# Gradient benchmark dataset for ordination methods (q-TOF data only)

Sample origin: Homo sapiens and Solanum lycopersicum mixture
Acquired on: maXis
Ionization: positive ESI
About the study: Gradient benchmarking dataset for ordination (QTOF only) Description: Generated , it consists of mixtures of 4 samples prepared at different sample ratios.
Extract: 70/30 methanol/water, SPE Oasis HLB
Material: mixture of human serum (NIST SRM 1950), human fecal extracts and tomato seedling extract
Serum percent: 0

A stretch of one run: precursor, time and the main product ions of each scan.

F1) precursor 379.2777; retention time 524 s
91.055 8, 95.047 18, 95.086 8, 108.047 5, 113.058 20, 128.061 8, 132.086 7, 133.095 7, 135.121 9, 136.037 6, 138.136 7, 147.118 6, 171.112 7, 173.128 6, 199.144 6, 209.128 6, 251.116 6, 301.242 9, 311.194 17, 379.278 100

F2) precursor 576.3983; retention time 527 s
104.104 8, 109.102 13, 113.058 40, 183.029 9, 184.072 36, 197.044 9, 201.004 11, 209.118 100, 210.134 12, 218.123 40, 219.016 28, 283.048 10, 333.152 9, 333.208 9, 334.208 11, 335.166 12, 357.208 26, 358.211 17, 359.239 16, 361.202 24, 375.174 12, 375.219 86, 376.224 40, 398.260 29, 398.759 24, 399.220 34, 417.223 39, 418.227 9

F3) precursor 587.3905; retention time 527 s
95.046 4, 113.059 23, 121.097 4, 145.100 5, 188.114 8, 197.120 6, 201.007 8, 209.119 100, 218.125 54, 219.019 14, 301.253 18, 333.168 11, 333.208 15, 334.178 4, 335.172 4, 357.208 25, 358.215 4, 361.205 9, 373.180 6, 375.219 48, 376.224 11, 398.254 21, 398.759 10, 399.221 14, 400.226 4, 417.230 17, 418.231 6, 558.019 5

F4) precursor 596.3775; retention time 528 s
95.048 19, 113.058 46, 133.099 15, 169.014 21, 173.011 16, 183.029 15, 187.025 18, 189.022 16, 195.031 14, 197.044 16, 199.026 14, 209.048 14, 223.061 15, 235.063 26, 235.100 14, 237.074 16, 249.077 15, 301.252 100, 302.253 24, 319.260 20, 333.171 77, 334.176 26, 335.168 34, 336.169 14, 373.180 34, 375.179 15, 435.201 42, 437.199 14

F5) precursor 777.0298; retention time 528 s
209.119 7, 218.124 4, 398.257 17, 398.759 9, 401.264 100, 402.268 15

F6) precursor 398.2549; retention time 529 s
95.047 34, 98.973 48, 105.068 9, 107.084 13, 109.102 9, 113.058 100, 114.059 10, 116.984 20, 119.083 10, 125.018 13, 131.086 13, 135.116 14, 147.116 12, 158.995 16, 177.005 15, 179.109 23, 201.005 12, 209.118 40, 218.125 18, 219.014 9, 315.201 14, 333.207 52, 334.216 12, 357.208 63, 358.212 17, 361.204 13, 375.220 98, 376.224 27

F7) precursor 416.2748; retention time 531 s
95.083 9, 105.067 7, 107.084 5, 108.044 13, 109.099 9, 110.058 6, 121.100 7, 134.023 6, 136.038 100, 137.042 9, 147.116 5, 151.074 6, 152.032 47, 154.048 29, 161.132 5, 180.029 10, 204.065 19, 218.081 22, 232.096 17, 236.090 13, 246.111 16, 250.108 6, 258.110 5, 260.126 9, 264.121 10, 274.142 5, 278.134 6, 416.278 5

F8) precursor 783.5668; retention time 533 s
401.264 100, 402.268 50, 403.270 10, 405.296 18

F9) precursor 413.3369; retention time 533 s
93.067 7, 95.085 10, 105.067 8, 107.086 12, 108.044 15, 109.098 11, 119.084 12, 134.024 13, 135.118 8, 136.038 100, 149.134 11, 151.074 28, 152.033 52, 154.049 18, 177.089 8, 180.025 10, 191.105 21, 202.085 9, 204.063 22, 205.123 9, 218.081 15, 222.080 11, 232.096 16, 246.111 12, 250.107 17, 260.127 9, 264.121 8, 398.264 8

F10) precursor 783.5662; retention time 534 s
401.264 100, 402.267 29, 403.270 5, 405.295 59, 406.300 7

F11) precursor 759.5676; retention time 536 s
377.264 100, 378.268 26, 401.264 6, 402.268 7, 405.295 76, 406.299 19

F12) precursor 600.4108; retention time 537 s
107.083 31, 121.098 28, 133.100 33, 145.100 42, 147.077 25, 157.100 51, 159.116 28, 161.095 39, 165.091 73, 167.104 25, 171.116 45, 173.131 32, 175.111 29, 185.132 57, 195.114 30, 197.132 41, 203.143 79, 207.137 32, 209.129 30, 221.154 100, 223.145 27, 233.153 34, 234.159 33, 237.154 33, 287.197 34, 303.195 52, 352.238 82, 365.246 41

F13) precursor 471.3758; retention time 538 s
111.115 5, 134.061 10, 178.052 12, 179.053 7, 191.149 5, 196.060 7, 207.102 6, 221.127 8, 249.052 5, 259.166 6, 272.025 5, 328.257 8, 339.218 5, 471.378 100

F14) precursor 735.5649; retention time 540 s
376.271 4, 377.265 32, 378.268 11, 379.281 100, 380.285 22

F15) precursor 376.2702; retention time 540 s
108.044 5, 112.027 8, 121.101 6, 123.078 4, 130.998 18, 145.100 5, 149.008 21, 157.018 6, 166.983 5, 167.022 13, 176.985 6, 208.996 14, 210.991 7, 211.994 5, 223.047 34, 245.101 5, 245.227 5, 247.236 6, 277.154 5, 315.268 6, 321.206 32, 322.211 9, 339.219 100, 340.223 24, 342.242 9, 343.213 5, 357.229 12, 360.246 5

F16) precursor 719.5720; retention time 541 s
199.139 9, 225.036 4, 279.117 4, 333.243 6, 335.196 5, 335.217 5, 339.145 6, 360.278 4, 363.285 100, 364.287 40, 365.292 6, 377.266 43, 378.267 10, 379.280 34, 380.277 9, 405.296 7

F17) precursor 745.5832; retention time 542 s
363.287 22, 364.289 4, 405.297 100, 406.300 31

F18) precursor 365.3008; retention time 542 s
77.036 8, 79.053 12, 81.068 17, 91.052 44, 93.068 56, 95.084 100, 96.088 9, 97.097 7, 105.068 51, 107.084 55, 109.100 60, 119.084 39, 121.099 85, 122.102 12, 123.115 23, 131.084 13, 133.100 27, 134.103 7, 135.115 55, 137.133 8, 147.115 30, 148.119 5, 149.131 19, 161.132 17, 163.147 6, 175.148 11, 189.163 5, 203.176 5

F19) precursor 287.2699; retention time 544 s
79.053 11, 81.067 12, 91.052 70, 93.068 61, 95.084 56, 105.068 92, 107.084 76, 109.099 31, 117.068 12, 119.084 61, 121.100 100, 131.084 10, 133.100 75, 134.107 11, 135.115 74, 147.117 69, 149.130 16, 161.132 57, 163.147 16, 175.147 45, 176.153 11, 177.162 15, 189.163 23, 191.179 26, 203.181 14, 205.193 17, 217.192 16, 287.272 66

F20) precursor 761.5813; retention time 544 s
377.265 20, 378.269 5, 379.280 45, 380.282 11, 405.296 100, 406.299 26

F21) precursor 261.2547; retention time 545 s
77.038 11, 79.053 9, 81.067 5, 91.053 100, 93.068 58, 94.072 8, 95.083 17, 98.974 12, 105.069 12, 107.085 34, 116.985 7, 121.099 30, 130.999 5, 135.116 27, 140.985 11, 153.020 5, 153.983 6, 155.012 6, 156.992 9, 159.010 9, 161.005 6, 168.997 7, 169.018 6, 174.016 6, 179.000 6, 183.034 7, 193.026 10, 219.013 7

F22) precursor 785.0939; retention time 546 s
401.264 20, 402.270 6, 405.296 100, 406.299 15

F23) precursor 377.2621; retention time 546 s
95.050 9, 95.083 12, 105.068 12, 107.048 9, 109.102 8, 113.057 22, 121.099 17, 129.068 8, 134.990 8, 135.115 27, 136.121 9, 145.099 10, 149.101 5, 149.133 7, 161.090 6, 161.140 7, 163.111 6, 177.002 5, 185.133 7, 189.003 5, 199.118 6, 205.156 6, 219.211 6, 238.249 12, 295.259 11, 335.167 9, 351.219 10, 377.263 100

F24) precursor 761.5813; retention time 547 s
377.265 67, 378.268 17, 379.279 31, 380.284 6, 405.296 100, 406.299 26

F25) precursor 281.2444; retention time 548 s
81.068 15, 91.052 37, 93.067 49, 95.084 100, 97.063 12, 97.099 24, 105.068 66, 107.084 72, 109.099 87, 111.079 12, 119.084 60, 121.100 43, 123.081 9, 123.115 38, 133.100 66, 135.116 30, 137.095 23, 137.131 14, 147.115 60, 149.131 27, 161.130 34, 163.147 18, 175.145 27, 181.156 16, 203.176 14, 219.210 11, 221.226 10, 245.225 29

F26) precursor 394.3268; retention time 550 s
86.095 67, 87.094 4, 91.052 16, 93.068 6, 95.084 22, 105.068 17, 107.084 16, 109.100 16, 111.080 5, 119.084 13, 121.099 15, 123.114 7, 132.100 100, 133.102 18, 135.116 12, 147.116 15, 149.134 5, 161.130 7, 163.140 6, 175.145 11, 245.227 6, 263.235 6, 348.327 5

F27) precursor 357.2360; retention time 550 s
79.053 15, 81.068 15, 85.064 8, 91.051 11, 93.049 7, 93.069 47, 95.084 44, 97.062 15, 97.101 25, 105.070 13, 107.084 48, 109.100 58, 119.066 7, 121.063 7, 121.100 100, 122.102 8, 135.115 79, 149.132 44, 151.145 9, 153.122 11, 163.147 15, 177.161 8, 209.185 8, 247.244 42, 248.243 8, 265.253 37, 295.221 7, 339.287 27

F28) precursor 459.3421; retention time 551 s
95.084 6, 107.085 5, 109.099 6, 123.114 5, 135.115 5, 137.094 5, 149.097 15, 159.118 4, 163.112 7, 165.090 100, 166.091 6, 177.090 20, 189.088 5, 191.106 16, 201.129 7, 203.106 13, 205.122 27, 219.137 8, 337.202 7, 413.342 5, 441.333 6

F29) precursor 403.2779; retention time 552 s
79.052 2, 115.034 2, 123.082 2, 123.114 4, 125.095 3, 135.114 2, 135.977 2, 136.040 2, 181.081 3, 234.237 3, 237.099 3, 299.078 2, 337.212 2, 343.255 2, 344.254 3, 401.262 6, 403.281 100

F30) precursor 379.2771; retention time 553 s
95.087 6, 102.966 4, 104.987 2, 116.026 2, 131.002 5, 134.997 2, 135.115 4, 142.003 2, 145.097 2, 149.009 6, 223.051 3, 227.046 2, 321.211 3, 322.210 3, 335.198 2, 339.218 23, 340.226 11, 343.210 4, 357.228 3, 379.279 100
